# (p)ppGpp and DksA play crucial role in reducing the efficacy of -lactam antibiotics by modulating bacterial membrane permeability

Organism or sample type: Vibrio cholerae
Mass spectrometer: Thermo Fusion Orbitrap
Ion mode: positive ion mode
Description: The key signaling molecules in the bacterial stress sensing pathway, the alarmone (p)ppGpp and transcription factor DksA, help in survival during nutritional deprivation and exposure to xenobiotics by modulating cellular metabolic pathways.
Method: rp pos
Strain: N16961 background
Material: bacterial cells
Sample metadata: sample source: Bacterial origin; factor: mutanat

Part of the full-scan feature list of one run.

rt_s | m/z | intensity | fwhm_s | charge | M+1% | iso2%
446 | 517.975 | 2.4e4 | 5 | - | - | -
446 | 129.091 | 2.1e4 | 477 | - | - | -
446 | 270.097 | 1.6e4 | 14 | - | - | -
446 | 165.091 | 1.3e4 | 20 | - | - | -
446 | 136.076 | 7.7e3 | 64 | - | - | -
446 | 225.112 | 5.9e3 | 18 | - | - | -
446 | 168.980 | 4.8e3 | 18 | - | - | -
446 | 158.081 | 4.3e3 | 12 | - | - | -
448 | 714.858 | 2.9e4 | 5 | 2 | 99 | -
448 | 332.218 | 1.5e4 | 11 | - | - | -
448 | 173.081 | 9.5e3 | 14 | - | - | -
448 | 88.084 | 8.1e3 | 133 | - | - | -
448 | 279.120 | 7.1e3 | 32 | - | - | -
448 | 151.075 | 6.8e3 | 16 | - | - | -
448 | 171.063 | 5.2e3 | 35 | - | - | -
448 | 119.070 | 4.1e3 | 16 | - | - | -
449 | 459.280 | 3.2e4 | 7 | - | - | -
449 | 334.726 | 1.7e4 | 9 | 2 | 30 | -
449 | 217.047 | 1.3e4 | 7 | - | - | -
449 | 182.081 | 1.2e4 | 9 | - | - | -
449 | 195.065 | 8.6e3 | 9 | - | - | -
449 | 199.097 | 5.7e3 | 46 | - | - | -
449 | 150.016 | 4.5e3 | 11 | - | - | -
449 | 332.280 | 3.5e3 | 18 | - | - | -
451 | 445.266 | 2.6e4 | 7 | - | - | -
451 | 302.208 | 2.1e4 | 9 | - | - | -
451 | 213.073 | 1.7e4 | 18 | - | - | -
451 | 513.319 | 1.3e4 | 9 | 3 | 57 | -
451 | 113.019 | 7.6e3 | 161 | - | - | -
451 | 255.196 | 5.4e3 | 28 | - | - | -
451 | 108.081 | 5.2e3 | 62 | - | - | -
451 | 160.097 | 4.6e3 | 21 | - | - | -
451 | 428.382 | 3.8e3 | 9 | - | - | -
453 | 373.245 | 2.9e4 | 9 | - | - | -
453 | 165.091 | 1.3e4 | 18 | - | - | -
453 | 157.086 | 1.2e4 | 236 | - | - | -
453 | 118.050 | 6.2e3 | 53 | - | - | -
453 | 489.257 | 5.7e3 | 11 | - | - | -
453 | 104.071 | 5.7e3 | 37 | - | - | -
453 | 178.964 | 5.3e3 | 32 | - | - | -
453 | 169.047 | 5.2e3 | 11 | - | - | -
453 | 520.140 | 4.7e3 | 39 | - | - | -
453 | 150.006 | 4.3e3 | 12 | - | - | -
453 | 141.066 | 4.3e3 | 28 | - | - | -
455 | 572.329 | 2.1e4 | 7 | - | - | -
455 | 169.086 | 1.2e4 | 18 | - | - | -
455 | 191.068 | 1.1e4 | 11 | - | - | -
455 | 119.086 | 5.2e3 | 25 | - | - | -
457 | 425.276 | 2.1e4 | 7 | - | - | -
457 | 325.049 | 1.7e4 | 11 | - | - | -
457 | 253.216 | 8.8e3 | 53 | - | - | -
457 | 401.276 | 7.3e3 | 7 | - | - | -
457 | 165.052 | 4.5e3 | 14 | - | - | -
458 | 162.991 | 4.0e4 | 7 | - | - | -
458 | 525.288 | 3.9e4 | 7 | - | - | -
458 | 231.170 | 3.8e4 | 9 | - | - | -
458 | 153.091 | 2.1e4 | 37 | - | - | -
458 | 193.084 | 1.5e4 | 11 | - | - | -
458 | 151.075 | 8.2e3 | 23 | - | - | -
458 | 241.180 | 6.1e3 | 94 | - | - | -
458 | 181.086 | 5.0e3 | 41 | - | - | -
460 | 503.306 | 2.7e4 | 7 | - | - | -
460 | 148.976 | 2.3e4 | 12 | - | - | -
460 | 284.056 | 1.4e4 | 7 | - | - | -
460 | 171.102 | 1.2e4 | 32 | - | - | -
460 | 81.053 | 5.8e3 | 44 | - | - | -
460 | 115.112 | 5.3e3 | 34 | - | - | -
462 | 262.074 | 2.0e4 | 7 | - | - | -
462 | 598.836 | 1.7e4 | 5 | - | - | -
462 | 316.223 | 7.5e3 | 20 | - | - | -
462 | 208.178 | 7.4e3 | 25 | - | - | -
462 | 163.112 | 5.2e3 | 9 | - | - | -
462 | 306.243 | 5.0e3 | 9 | - | - | -
462 | 164.136 | 5.0e3 | 37 | - | - | -
464 | 195.088 | 2.0e4 | 525 | - | - | -
464 | 205.122 | 7.1e3 | 39 | - | - | -
465 | 162.991 | 4.1e4 | 11 | - | - | -
465 | 614.814 | 3.9e4 | 5 | - | - | -
465 | 197.078 | 3.7e4 | 9 | - | - | -
465 | 374.229 | 2.4e4 | 9 | - | - | -
465 | 427.292 | 1.6e4 | 9 | - | - | -
465 | 205.086 | 1.5e4 | 108 | - | - | -
465 | 175.097 | 7.6e3 | 11 | - | - | -
465 | 203.128 | 7.3e3 | 20 | - | - | -
465 | 139.050 | 5.0e3 | 18 | - | - | -
465 | 175.112 | 5.0e3 | 28 | - | - | -
465 | 172.979 | 4.9e3 | 27 | - | - | -
467 | 394.197 | 3.5e4 | 9 | - | - | -
467 | 183.063 | 3.4e4 | 9 | - | - | -
467 | 662.914 | 2.6e4 | 7 | 2 | 77 | -
467 | 442.278 | 2.2e4 | 7 | 3 | 74 | -
467 | 346.234 | 2.0e4 | 7 | - | - | -
467 | 394.347 | 6.1e3 | 55 | - | - | -
467 | 151.148 | 4.3e3 | 9 | - | - | -
467 | 150.016 | 4.2e3 | 12 | - | - | -
469 | 177.112 | 3.1e4 | 11 | - | - | -
469 | 445.302 | 1.4e4 | 9 | - | - | -
469 | 171.102 | 1.1e4 | 21 | - | - | -
469 | 169.086 | 9.9e3 | 78 | - | - | -
469 | 187.071 | 5.2e3 | 14 | - | - | -
469 | 201.112 | 4.9e3 | 32 | - | - | -
471 | 408.213 | 2.7e4 | 7 | - | - | -
471 | 473.297 | 1.7e4 | 12 | - | - | -
471 | 205.012 | 9.7e3 | 149 | - | - | -
471 | 156.146 | 5.8e3 | 39 | - | - | -
471 | 206.067 | 4.5e3 | 39 | - | - | -
472 | 148.976 | 1.9e4 | 87 | - | - | -
472 | 674.859 | 1.8e4 | 7 | - | - | -
472 | 273.242 | 1.4e4 | 186 | - | - | -
472 | 131.107 | 1.3e4 | 11 | - | - | -
472 | 218.028 | 9.7e3 | 30 | - | - | -
472 | 433.245 | 7.8e3 | 7 | - | - | -
472 | 155.070 | 6.5e3 | 142 | - | - | -
472 | 102.009 | 5.8e3 | 21 | - | - | -
472 | 281.248 | 5.3e3 | 21 | - | - | -
472 | 173.081 | 5.1e3 | 34 | - | - | -
472 | 141.066 | 4.2e3 | 12 | - | - | -
474 | 162.991 | 4.1e4 | 87 | - | - | -
474 | 155.030 | 3.7e4 | 160 | - | - | -
474 | 193.084 | 1.9e4 | 11 | - | - | -
474 | 122.009 | 8.6e3 | 25 | - | - | -
474 | 213.149 | 7.1e3 | 250 | - | - | -
474 | 151.075 | 6.1e3 | 16 | - | - | -
474 | 158.012 | 5.3e3 | 27 | - | - | -
474 | 373.105 | 5.2e3 | 32 | - | - | -
474 | 293.288 | 4.4e3 | 9 | - | - | -
476 | 611.197 | 3.3e4 | 7 | - | - | -
476 | 633.179 | 2.8e4 | 5 | - | - | -
476 | 205.047 | 1.6e4 | 11 | - | - | -
476 | 86.060 | 8.6e3 | 257 | - | - | -
476 | 137.060 | 8.3e3 | 67 | - | - | -
476 | 176.985 | 5.4e3 | 66 | - | - | -
478 | 207.099 | 2.2e4 | 9 | - | - | -
478 | 471.281 | 1.8e4 | 7 | - | - | -
478 | 225.112 | 1.4e4 | 16 | - | - | -
478 | 185.117 | 1.4e4 | 27 | - | - | -
478 | 123.003 | 1.1e4 | 135 | - | - | -
478 | 271.118 | 1.0e4 | 7 | - | - | -
478 | 121.017 | 1.0e4 | 138 | - | - | -
478 | 130.086 | 8.8e3 | 318 | - | - | -
478 | 167.069 | 6.8e3 | 48 | - | - | -
478 | 136.076 | 6.0e3 | 12 | - | - | -
478 | 177.032 | 4.5e3 | 14 | - | - | -
480 | 247.094 | 2.4e4 | 7 | - | - | -
480 | 329.157 | 1.2e4 | 12 | - | - | -
480 | 439.292 | 1.2e4 | 7 | - | - | -
480 | 443.286 | 1.2e4 | 7 | - | - | -
480 | 293.100 | 1.1e4 | 11 | - | - | -
480 | 238.079 | 5.3e3 | 27 | - | - | -
480 | 461.261 | 5.2e3 | 7 | - | - | -
480 | 116.017 | 5.0e3 | 12 | - | - | -
481 | 459.281 | 1.1e4 | 7 | - | - | -
481 | 299.247 | 5.5e3 | 7 | - | - | -
481 | 235.190 | 4.5e3 | 23 | - | - | -
483 | 141.091 | 2.8e4 | 44 | - | - | -
483 | 325.222 | 2.3e4 | 11 | - | - | -
483 | 358.270 | 2.2e4 | 7 | - | - | -
483 | 191.104 | 1.9e4 | 7 | - | - | -
483 | 163.074 | 5.3e3 | 20 | - | - | -
485 | 288.253 | 2.0e4 | 14 | - | - | -
485 | 185.081 | 8.0e3 | 12 | - | - | -
485 | 282.279 | 6.4e3 | 213 | - | - | -
485 | 199.097 | 4.5e3 | 9 | - | - | -
487 | 135.081 | 2.5e4 | 9 | - | - | -
487 | 337.105 | 2.1e4 | 7 | - | - | -
487 | 153.055 | 1.2e4 | 5 | - | - | -
487 | 478.146 | 1.1e4 | 259 | - | - | -
487 | 479.143 | 7.5e3 | 229 | - | - | -
487 | 229.143 | 5.6e3 | 20 | - | - | -
487 | 311.256 | 4.7e3 | 21 | - | - | -
488 | 149.096 | 3.2e4 | 7 | - | - | -
488 | 165.076 | 3.0e4 | 7 | - | - | -
488 | 316.176 | 2.6e4 | 7 | - | - | -
488 | 362.222 | 2.3e4 | 5 | - | - | -
488 | 383.101 | 1.7e4 | 7 | - | - | -
488 | 181.084 | 9.8e3 | 73 | - | - | -
488 | 253.216 | 8.1e3 | 87 | - | - | -
488 | 317.244 | 6.9e3 | 9 | - | - | -
488 | 129.055 | 6.4e3 | 21 | - | - | -
488 | 79.054 | 5.9e3 | 83 | - | - | -
488 | 181.050 | 5.5e3 | 11 | - | - | -
488 | 117.102 | 5.3e3 | 27 | - | - | -
488 | 279.272 | 4.9e3 | 18 | - | - | -
490 | 441.307 | 4.3e4 | 7 | 1 | 23 | -
490 | 69.070 | 1.7e4 | 353 | - | - | -
490 | 183.102 | 1.4e4 | 75 | - | - | -
490 | 199.133 | 9.4e3 | 135 | - | - | -
490 | 359.211 | 8.1e3 | 96 | - | - | -
490 | 150.016 | 5.6e3 | 34 | - | - | -
490 | 365.106 | 5.5e3 | 23 | - | - | -
490 | 159.102 | 5.4e3 | 23 | - | - | -
490 | 161.096 | 5.0e3 | 18 | - | - | -
492 | 164.105 | 2.0e4 | 11 | - | - | -
492 | 241.204 | 1.8e4 | 9 | - | - | -
492 | 205.084 | 1.7e4 | 12 | - | - | -
492 | 244.227 | 1.2e4 | 11 | - | - | -
492 | 262.069 | 1.0e4 | 12 | - | - | -
492 | 219.028 | 7.3e3 | 41 | - | - | -
492 | 275.089 | 6.2e3 | 16 | - | - | -
492 | 469.099 | 5.1e3 | 16 | - | - | -
